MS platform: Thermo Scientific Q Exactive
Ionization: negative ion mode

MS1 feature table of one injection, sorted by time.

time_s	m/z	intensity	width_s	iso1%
935	141.966	8.6e4	9	-
935	310.935	8.4e4	45	-
935	98.975	7.3e4	5	-
935	176.044	6.7e4	39	-
935	126.859	4.7e4	22	-
935	144.975	9.1e4	30	-
936	186.103	1.2e5	48	-
937	85.999	2.1e5	13	-
937	141.036	1.5e5	12	-
937	104.035	9.5e4	15	-
937	130.060	4.6e4	6	-
938	141.041	8.3e4	6	-
938	131.090	5.9e4	68	-
939	85.999	2.1e5	3	-
939	162.960	1.0e5	38	-
940	135.045	8.8e4	11	12
940	145.970	6.6e4	56	-
940	376.906	4.6e4	35	-
940	103.022	4.2e4	33	-
941	76.970	1.5e5	8	-
941	141.966	6.7e4	17	-
941	155.065	6.4e4	2	-
941	367.046	4.2e4	37	-
941	188.905	6.8e4	45	-
941	183.069	4.1e4	23	-
942	98.975	5.8e4	17	-
943	203.869	5.4e4	74	-
945	140.998	9.4e4	9	-
947	365.051	9.4e4	65	-
947	100.010	7.1e4	13	-
947	134.973	5.4e4	32	-
948	256.995	7.6e4	76	-
948	77.015	5.1e4	21	-
948	102.056	4.5e4	110	-
951	155.065	7.0e4	13	-
951	140.998	5.7e4	26	-
952	211.882	6.0e4	38	-
952	294.903	4.4e4	45	-
953	147.022	6.0e4	8	-
953	99.037	4.5e4	15	-
955	271.998	8.9e4	97	-
956	228.931	7.0e4	53	-
956	76.970	1.5e5	51	-
956	104.035	8.1e4	15	-
957	105.955	4.0e4	15	-
958	155.065	7.1e4	17	-
959	134.894	3.9e5	42	-
962	146.909	4.4e4	18	-
962	77.015	4.2e4	5	-
963	136.892	1.2e5	41	-
963	135.895	4.7e4	41	-
967	116.972	4.9e4	13	-
967	215.837	3.7e5	57	-
967	117.928	1.4e5	63	-
967	141.029	4.5e4	4	-
968	104.035	7.0e4	6	-
970	104.035	6.4e4	6	-
970	147.022	5.7e4	6	-
971	96.960	8.5e4	76	-
972	140.964	2.0e5	8	-
972	272.883	7.7e4	29	-
972	90.971	4.3e4	65	-
974	217.835	1.6e5	56	-
974	98.972	1.2e5	24	-
975	141.070	2.6e5	3	4
975	155.065	6.2e4	3	-
976	270.003	2.3e5	100	-
976	313.931	7.5e4	21	-
977	93.046	4.1e4	49	-
978	140.963	3.1e5	6	-
978	155.065	6.9e4	5	-
978	77.015	4.9e4	16	-
979	104.035	6.4e4	4	-
981	141.070	2.7e5	5	-
981	239.039	1.6e5	22	-
983	155.065	7.8e4	13	-
983	104.035	7.0e4	11	-
987	140.963	2.4e5	16	-
990	156.998	9.1e4	8	-
991	125.900	3.1e5	114	-
992	104.035	6.2e4	4	-
993	141.070	2.0e5	3	-
997	141.070	1.8e5	7	-
998	156.998	1.0e5	6	-
998	147.022	4.7e4	12	-
999	146.908	6.7e4	11	-
999	155.065	5.7e4	7	-
999	140.964	5.1e4	4	-
999	77.015	4.7e4	28	-
1001	140.964	1.8e5	11	-
1001	154.940	4.1e4	8	-
1002	104.035	5.7e4	4	-
1002	282.957	4.8e4	43	-
1005	155.065	5.3e4	6	-
1006	141.070	1.7e5	7	-
1006	146.908	6.7e4	7	-
1006	147.023	5.3e4	10	-
1006	104.035	4.8e4	3	-
1009	104.035	5.7e4	11	-
1010	141.070	1.5e5	4	-
